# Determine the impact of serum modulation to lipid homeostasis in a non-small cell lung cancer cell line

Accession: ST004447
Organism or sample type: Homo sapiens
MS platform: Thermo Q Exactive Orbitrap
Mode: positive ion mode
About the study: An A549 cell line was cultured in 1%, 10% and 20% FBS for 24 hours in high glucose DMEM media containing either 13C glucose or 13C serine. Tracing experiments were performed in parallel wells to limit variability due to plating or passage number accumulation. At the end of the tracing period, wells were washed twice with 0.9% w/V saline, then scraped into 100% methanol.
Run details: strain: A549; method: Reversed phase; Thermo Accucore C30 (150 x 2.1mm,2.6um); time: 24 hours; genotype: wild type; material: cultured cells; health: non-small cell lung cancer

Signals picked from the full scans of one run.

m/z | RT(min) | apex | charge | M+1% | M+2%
255.100 | 0.10 | 1.3e5 | - | - | -
239.106 | 0.11 | 9.7e5 | - | - | -
326.128 | 0.11 | 2.5e5 | - | - | -
261.087 | 0.11 | 1.5e5 | - | - | -
574.253 | 0.54 | 1.1e6 | 1 | 18 | -
519.241 | 0.54 | 1.2e5 | - | - | -
622.306 | 1.67 | 5.2e5 | 1 | 23 | -
596.327 | 1.67 | 1.4e5 | 1 | 31 | -
324.201 | 1.68 | 1.2e5 | - | - | -
321.173 | 1.69 | 1.1e6 | 1 | 5 | -
303.143 | 1.69 | 1.8e5 | - | - | -
440.321 | 1.71 | 3.0e5 | 1 | 21 | -
500.379 | 1.72 | 5.1e5 | - | - | -
442.337 | 1.72 | 3.7e5 | 1 | 22 | -
498.363 | 1.72 | 2.9e5 | 1 | 25 | -
384.295 | 1.72 | 1.6e5 | 1 | 18 | -
556.405 | 1.75 | 2.5e5 | 1 | 28 | -
501.382 | 1.75 | 1.2e5 | - | - | -
558.421 | 1.76 | 7.4e5 | 1 | 26 | 6
616.462 | 1.78 | 7.0e5 | 1 | 27 | -
614.447 | 1.78 | 2.5e5 | - | - | -
528.374 | 1.78 | 1.4e5 | 1 | 25 | -
484.348 | 1.78 | 1.4e5 | - | - | -
594.160 | 1.78 | 1.2e5 | - | - | -
267.171 | 1.79 | 1.3e5 | - | - | -
355.069 | 1.79 | 1.1e5 | - | - | -
672.488 | 1.81 | 1.7e5 | 1 | 37 | -
299.061 | 1.81 | 1.6e5 | - | - | -
674.504 | 1.82 | 4.7e5 | 1 | 32 | 7
371.101 | 1.84 | 2.0e5 | - | - | -
730.530 | 1.84 | 1.1e5 | - | - | -
338.253 | 1.85 | 1.9e5 | - | - | -
283.069 | 1.85 | 1.2e5 | - | - | -
399.250 | 1.85 | 1.1e5 | - | - | -
297.082 | 1.86 | 1.7e5 | - | - | -
341.108 | 1.86 | 1.6e5 | - | - | -
732.546 | 1.87 | 3.4e5 | 1 | 36 | 9
389.111 | 1.87 | 1.2e5 | 1 | 24 | -
223.063 | 1.88 | 2.0e5 | - | - | -
554.176 | 1.88 | 1.2e5 | - | - | -
